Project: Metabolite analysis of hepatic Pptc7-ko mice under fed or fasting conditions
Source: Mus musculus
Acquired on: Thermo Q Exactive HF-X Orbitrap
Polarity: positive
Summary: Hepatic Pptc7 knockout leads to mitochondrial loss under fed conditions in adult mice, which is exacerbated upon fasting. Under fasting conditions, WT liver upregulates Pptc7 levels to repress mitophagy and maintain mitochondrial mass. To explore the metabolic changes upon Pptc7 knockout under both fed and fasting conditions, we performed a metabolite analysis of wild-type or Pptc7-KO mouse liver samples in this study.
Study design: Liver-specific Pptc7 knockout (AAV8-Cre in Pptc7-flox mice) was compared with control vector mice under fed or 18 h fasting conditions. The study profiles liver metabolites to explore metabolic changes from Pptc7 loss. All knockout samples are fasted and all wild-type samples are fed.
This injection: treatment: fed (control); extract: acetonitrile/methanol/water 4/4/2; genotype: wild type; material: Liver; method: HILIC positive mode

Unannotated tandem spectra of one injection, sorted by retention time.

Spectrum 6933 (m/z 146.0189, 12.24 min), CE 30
strong (>30%): 87.0446 60.0814
medium (5-30%): 111.9787 66.0024

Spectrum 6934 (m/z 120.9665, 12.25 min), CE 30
strong (>30%): 93.5290 93.5256 78.3193 83.7277 63.6064 62.8658 51.8196 63.4876 55.8123

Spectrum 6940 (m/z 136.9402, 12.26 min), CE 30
strong (>30%): 88.0192 72.9238 94.9765

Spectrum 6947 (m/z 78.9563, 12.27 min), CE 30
strong (>30%): 78.9563
medium (5-30%): 63.9984 61.0113
weak (<5%): 52.6727 56.8294 69.8947 53.7481

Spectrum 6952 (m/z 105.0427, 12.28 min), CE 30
strong (>30%): 61.0849 60.0815
medium (5-30%): 71.8872 54.0615 89.0767

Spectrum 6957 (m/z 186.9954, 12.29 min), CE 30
strong (>30%): 104.9929

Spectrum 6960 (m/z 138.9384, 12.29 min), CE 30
strong (>30%): 51.2184 92.6820 69.6839 70.4624 60.4590 72.7969 87.2021 76.6843 83.3465

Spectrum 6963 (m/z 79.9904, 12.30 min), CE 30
strong (>30%): 53.0394 52.2763

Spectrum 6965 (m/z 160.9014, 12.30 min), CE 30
strong (>30%): 160.9015
weak (<5%): 78.9563 72.0814

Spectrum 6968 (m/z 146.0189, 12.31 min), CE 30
strong (>30%): 87.0447 60.0815

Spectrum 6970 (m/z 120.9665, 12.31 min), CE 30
strong (>30%): 112.4117 106.4748 60.7471 107.6650 110.0231 65.8519 61.5300

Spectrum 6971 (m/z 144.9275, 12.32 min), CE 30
strong (>30%): 144.9276
medium (5-30%): 53.0060 68.9545 112.0028 140.9725

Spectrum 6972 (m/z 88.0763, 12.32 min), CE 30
strong (>30%): 88.0763 70.0659
medium (5-30%): 59.0499 58.0659 71.0498

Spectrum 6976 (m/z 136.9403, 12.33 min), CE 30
strong (>30%): 95.6917 52.2723 50.7630 74.4367 112.1614 102.7113 62.7505 63.6042 62.4110

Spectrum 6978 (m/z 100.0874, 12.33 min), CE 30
strong (>30%): 83.0610 100.0875
medium (5-30%): 56.0502

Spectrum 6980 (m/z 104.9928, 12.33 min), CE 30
strong (>30%): 74.0634 61.0849 77.0068

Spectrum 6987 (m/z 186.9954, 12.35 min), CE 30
strong (>30%): 104.9928

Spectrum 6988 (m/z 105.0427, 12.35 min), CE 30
strong (>30%): 61.0849 86.8544 87.2299 70.8066 60.2057

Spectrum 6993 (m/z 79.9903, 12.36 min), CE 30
strong (>30%): 53.0392

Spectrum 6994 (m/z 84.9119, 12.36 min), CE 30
strong (>30%): 84.9119
weak (<5%): 85.0766

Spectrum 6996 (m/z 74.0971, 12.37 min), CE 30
strong (>30%): 74.0971 56.0502
medium (5-30%): 57.0343
weak (<5%): 70.0659 59.0737

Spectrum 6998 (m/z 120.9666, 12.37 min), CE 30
strong (>30%): 56.3620 102.7855 50.7423 100.1145 54.8481 110.6045 55.5217 102.5762 98.6313 78.1595

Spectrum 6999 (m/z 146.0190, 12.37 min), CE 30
strong (>30%): 87.0447 60.0815

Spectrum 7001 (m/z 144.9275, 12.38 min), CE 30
strong (>30%): 144.9277 121.9662
medium (5-30%): 92.0463 81.0132

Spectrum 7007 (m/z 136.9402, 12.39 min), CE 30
strong (>30%): 120.9482 93.9782

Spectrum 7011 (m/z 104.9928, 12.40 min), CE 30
strong (>30%): 60.0815 61.0849 68.1836 66.3099 57.8575

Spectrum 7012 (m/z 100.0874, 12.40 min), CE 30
strong (>30%): 83.0610 100.0874
medium (5-30%): 56.0502
weak (<5%): 57.0455

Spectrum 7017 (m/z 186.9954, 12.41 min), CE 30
strong (>30%): 104.9928

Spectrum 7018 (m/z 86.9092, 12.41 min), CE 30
strong (>30%): 86.9093
weak (<5%): 87.1003

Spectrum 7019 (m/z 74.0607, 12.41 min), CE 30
strong (>30%): 56.0503 74.0608 57.0343
medium (5-30%): 57.0455 70.0659

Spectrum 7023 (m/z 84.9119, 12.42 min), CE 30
strong (>30%): 84.9119

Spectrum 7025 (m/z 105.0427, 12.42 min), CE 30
strong (>30%): 61.0848 60.0815
medium (5-30%): 88.9699 101.0580 56.0736 85.0600

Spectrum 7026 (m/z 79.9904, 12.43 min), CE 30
strong (>30%): 53.0393 73.5663 73.0667

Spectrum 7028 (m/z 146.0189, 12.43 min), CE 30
strong (>30%): 87.0446 60.0815

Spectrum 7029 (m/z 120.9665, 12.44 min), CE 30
strong (>30%): 85.0517 89.0948 110.8468

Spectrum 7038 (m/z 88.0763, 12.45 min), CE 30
strong (>30%): 88.0763 70.0658
medium (5-30%): 59.0498 53.0044
weak (<5%): 55.9740

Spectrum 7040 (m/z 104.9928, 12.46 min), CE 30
strong (>30%): 61.0849 60.0816 86.9093 70.9300

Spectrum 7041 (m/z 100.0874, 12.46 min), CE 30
strong (>30%): 83.0610 100.0874
medium (5-30%): 56.0502

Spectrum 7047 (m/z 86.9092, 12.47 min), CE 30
strong (>30%): 86.9093

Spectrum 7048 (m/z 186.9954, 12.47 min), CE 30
strong (>30%): 104.9927

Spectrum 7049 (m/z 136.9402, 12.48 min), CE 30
strong (>30%): 85.0186 94.0658 62.0219

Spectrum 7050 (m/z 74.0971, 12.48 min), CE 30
strong (>30%): 74.0971 56.0502
medium (5-30%): 57.0342
weak (<5%): 57.0455 70.0657

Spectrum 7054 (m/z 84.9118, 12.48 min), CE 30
strong (>30%): 84.9119

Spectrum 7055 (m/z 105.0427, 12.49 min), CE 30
strong (>30%): 61.0848 60.0815
medium (5-30%): 86.9087

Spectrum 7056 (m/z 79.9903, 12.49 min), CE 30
strong (>30%): 53.0394 72.9217

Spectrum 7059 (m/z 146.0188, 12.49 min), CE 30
strong (>30%): 87.0446 60.0815

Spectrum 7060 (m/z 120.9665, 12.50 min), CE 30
strong (>30%): 95.5196 52.3917 79.1432 71.3687

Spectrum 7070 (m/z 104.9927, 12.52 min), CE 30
strong (>30%): 61.0849 60.0815
medium (5-30%): 89.1183

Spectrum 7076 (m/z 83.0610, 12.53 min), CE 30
strong (>30%): 83.0610
medium (5-30%): 56.0502
weak (<5%): 55.0298 55.0550 54.0346

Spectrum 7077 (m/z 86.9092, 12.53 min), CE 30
strong (>30%): 86.9093

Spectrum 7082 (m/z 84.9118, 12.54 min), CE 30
strong (>30%): 84.9119
weak (<5%): 84.9622

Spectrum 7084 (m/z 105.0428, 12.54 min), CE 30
strong (>30%): 61.0848 60.0815

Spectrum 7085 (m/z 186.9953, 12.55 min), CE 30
strong (>30%): 104.9927

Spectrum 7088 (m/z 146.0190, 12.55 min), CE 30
strong (>30%): 87.0446 60.0815
weak (<5%): 84.9230

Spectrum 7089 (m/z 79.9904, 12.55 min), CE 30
strong (>30%): 53.0393 59.1098 59.4710 68.8953

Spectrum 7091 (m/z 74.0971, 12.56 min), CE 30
strong (>30%): 74.0971 56.0502
medium (5-30%): 57.0342
weak (<5%): 70.0657

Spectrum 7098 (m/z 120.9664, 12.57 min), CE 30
strong (>30%): 57.1394 68.4502 93.4973 53.6167 78.5909 109.9989 67.8788 61.0858 95.6950 59.5867

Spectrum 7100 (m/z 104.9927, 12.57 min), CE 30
strong (>30%): 61.0849 60.0815
medium (5-30%): 50.9318

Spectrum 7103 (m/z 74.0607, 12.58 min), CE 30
strong (>30%): 56.0502 74.0607 57.0342
weak (<5%): 70.0658

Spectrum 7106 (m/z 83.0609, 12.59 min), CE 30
strong (>30%): 83.0610
weak (<5%): 56.0502 55.0298 55.0550 54.0346

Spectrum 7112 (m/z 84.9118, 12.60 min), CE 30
strong (>30%): 84.9119
weak (<5%): 84.9627

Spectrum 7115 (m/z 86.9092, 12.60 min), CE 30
strong (>30%): 86.9093

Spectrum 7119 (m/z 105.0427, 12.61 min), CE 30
strong (>30%): 61.0847 60.0814
medium (5-30%): 59.9108 50.9710

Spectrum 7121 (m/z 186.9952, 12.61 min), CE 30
strong (>30%): 104.9927

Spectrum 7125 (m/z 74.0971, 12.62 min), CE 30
strong (>30%): 74.0971 56.0502
medium (5-30%): 57.0342
weak (<5%): 70.0658

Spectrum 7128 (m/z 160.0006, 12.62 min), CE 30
strong (>30%): 101.0602 60.0815
medium (5-30%): 83.0497 55.0550

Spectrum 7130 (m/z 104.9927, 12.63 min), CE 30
strong (>30%): 61.0848 60.0814 73.9138
medium (5-30%): 90.9268

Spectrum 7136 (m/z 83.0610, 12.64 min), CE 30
strong (>30%): 83.0610
medium (5-30%): 56.0502
weak (<5%): 55.0298 55.0549 54.0346

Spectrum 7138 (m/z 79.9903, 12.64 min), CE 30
strong (>30%): 53.0394 69.6693 66.0663

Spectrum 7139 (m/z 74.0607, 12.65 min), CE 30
strong (>30%): 56.0502 74.0607 57.0342
weak (<5%): 70.0659 59.0736

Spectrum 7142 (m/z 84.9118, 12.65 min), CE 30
strong (>30%): 84.9119
weak (<5%): 84.9626

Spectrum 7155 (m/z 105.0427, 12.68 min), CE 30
strong (>30%): 61.0849 60.0815 92.0226 71.9827 66.8854
medium (5-30%): 53.9290

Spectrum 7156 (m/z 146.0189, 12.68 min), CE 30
strong (>30%): 87.0446 60.0815
medium (5-30%): 57.0343 82.9485

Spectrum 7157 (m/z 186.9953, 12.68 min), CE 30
strong (>30%): 104.9928

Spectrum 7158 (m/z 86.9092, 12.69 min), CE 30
strong (>30%): 86.9093
weak (<5%): 70.0658

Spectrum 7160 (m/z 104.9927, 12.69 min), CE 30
strong (>30%): 61.0848 60.0814 54.9618

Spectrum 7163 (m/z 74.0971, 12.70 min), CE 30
strong (>30%): 74.0971 56.0502
medium (5-30%): 57.0342
weak (<5%): 70.0658

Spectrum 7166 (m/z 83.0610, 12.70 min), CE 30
strong (>30%): 83.0611
medium (5-30%): 56.0503
weak (<5%): 55.0298 54.0346 55.0550

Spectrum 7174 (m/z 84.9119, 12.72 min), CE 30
strong (>30%): 84.9119
weak (<5%): 85.0766

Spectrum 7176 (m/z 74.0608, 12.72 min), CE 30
strong (>30%): 56.0502 74.0607 57.0342

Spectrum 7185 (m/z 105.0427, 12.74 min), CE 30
strong (>30%): 61.0848 60.0815 53.0012 70.9199 64.0171

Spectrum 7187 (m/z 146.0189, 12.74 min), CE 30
strong (>30%): 87.0447 60.0815
medium (5-30%): 58.9684 54.9739

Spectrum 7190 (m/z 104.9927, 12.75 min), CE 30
strong (>30%): 61.0848 102.0019 86.8851 54.0008

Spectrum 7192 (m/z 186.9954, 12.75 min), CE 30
strong (>30%): 104.9928

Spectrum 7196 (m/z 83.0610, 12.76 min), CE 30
strong (>30%): 83.0610
medium (5-30%): 56.0502
weak (<5%): 55.0298 54.0345 55.0549

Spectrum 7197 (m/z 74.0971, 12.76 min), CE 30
strong (>30%): 74.0971 56.0502
medium (5-30%): 57.0342
weak (<5%): 70.0658

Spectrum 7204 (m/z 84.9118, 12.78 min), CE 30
strong (>30%): 84.9119
weak (<5%): 85.0766

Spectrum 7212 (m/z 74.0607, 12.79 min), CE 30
strong (>30%): 56.0502 74.0607 57.0342
weak (<5%): 70.0658

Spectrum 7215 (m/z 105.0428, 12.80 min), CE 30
strong (>30%): 61.0848 60.0815
medium (5-30%): 52.9815

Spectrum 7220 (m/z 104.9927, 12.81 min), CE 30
strong (>30%): 61.0849 53.9773

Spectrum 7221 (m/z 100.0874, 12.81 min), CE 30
strong (>30%): 83.0611 100.0875
medium (5-30%): 56.0502

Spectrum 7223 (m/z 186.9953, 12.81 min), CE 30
strong (>30%): 104.9928

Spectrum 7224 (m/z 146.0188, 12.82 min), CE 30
strong (>30%): 87.0445 60.0815
medium (5-30%): 105.0168 61.8861

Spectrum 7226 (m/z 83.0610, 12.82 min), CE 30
strong (>30%): 83.0610
medium (5-30%): 56.0502
weak (<5%): 55.0298 54.0346 55.0549

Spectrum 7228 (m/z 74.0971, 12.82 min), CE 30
strong (>30%): 74.0971 56.0502
medium (5-30%): 57.0342
weak (<5%): 70.0659

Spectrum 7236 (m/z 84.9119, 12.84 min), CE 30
strong (>30%): 84.9119
weak (<5%): 85.0766

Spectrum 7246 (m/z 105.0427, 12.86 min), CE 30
strong (>30%): 61.0849 60.0814 51.9227 54.8973 54.0756 82.8801

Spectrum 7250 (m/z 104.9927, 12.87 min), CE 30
strong (>30%): 61.0848 60.0815 76.0341 59.0692 86.1073

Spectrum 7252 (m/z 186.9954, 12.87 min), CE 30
strong (>30%): 104.9928

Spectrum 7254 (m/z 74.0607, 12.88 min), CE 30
strong (>30%): 56.0502 74.0607 57.0342
weak (<5%): 70.0657

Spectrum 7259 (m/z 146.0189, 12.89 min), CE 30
strong (>30%): 87.0446 60.0815
medium (5-30%): 113.0873 104.0997 55.9868

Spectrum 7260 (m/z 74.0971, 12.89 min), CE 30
strong (>30%): 74.0972 56.0503
medium (5-30%): 57.0343
weak (<5%): 70.0658

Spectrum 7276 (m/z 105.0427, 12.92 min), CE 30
strong (>30%): 61.0848 60.0815 78.7653 91.8164 72.1629 68.2163 63.1882 58.1566 83.6469 64.1919

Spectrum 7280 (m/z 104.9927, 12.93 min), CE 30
strong (>30%): 61.0847 60.0814 96.0608
medium (5-30%): 57.9666

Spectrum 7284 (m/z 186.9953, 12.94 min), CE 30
strong (>30%): 104.9927

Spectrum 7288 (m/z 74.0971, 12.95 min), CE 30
strong (>30%): 74.0971 56.0502
medium (5-30%): 57.0342
weak (<5%): 70.0659

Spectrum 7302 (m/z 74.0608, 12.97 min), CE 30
strong (>30%): 56.0502 74.0607 57.0342
medium (5-30%): 70.0659

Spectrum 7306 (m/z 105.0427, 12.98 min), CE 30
strong (>30%): 61.0848 60.0814 50.0799 79.9189 98.9079

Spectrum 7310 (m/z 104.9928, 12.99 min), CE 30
strong (>30%): 61.0849 60.0814 66.0925 99.1375

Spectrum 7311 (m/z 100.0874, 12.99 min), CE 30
strong (>30%): 83.0611 100.0875
medium (5-30%): 56.0503

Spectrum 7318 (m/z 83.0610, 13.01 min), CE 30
strong (>30%): 83.0611
medium (5-30%): 56.0502
weak (<5%): 55.0299 54.0346 55.0550

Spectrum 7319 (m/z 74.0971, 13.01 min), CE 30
strong (>30%): 74.0971 56.0503
medium (5-30%): 57.0343
weak (<5%): 70.0658

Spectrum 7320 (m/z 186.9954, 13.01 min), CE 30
strong (>30%): 104.9928

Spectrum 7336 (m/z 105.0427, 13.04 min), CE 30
strong (>30%): 61.0849 60.0814 96.9388
medium (5-30%): 61.9669

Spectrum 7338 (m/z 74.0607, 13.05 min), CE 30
strong (>30%): 56.0502 74.0607 57.0343
weak (<5%): 70.0658

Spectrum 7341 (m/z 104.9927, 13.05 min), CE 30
strong (>30%): 61.0848 60.0815 85.8916 52.0517

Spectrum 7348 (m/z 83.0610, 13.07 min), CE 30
strong (>30%): 83.0610
medium (5-30%): 56.0502
weak (<5%): 55.0298 54.0345 55.0550

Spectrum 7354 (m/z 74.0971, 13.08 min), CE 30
strong (>30%): 74.0972 56.0503
medium (5-30%): 57.0343
weak (<5%): 70.0658
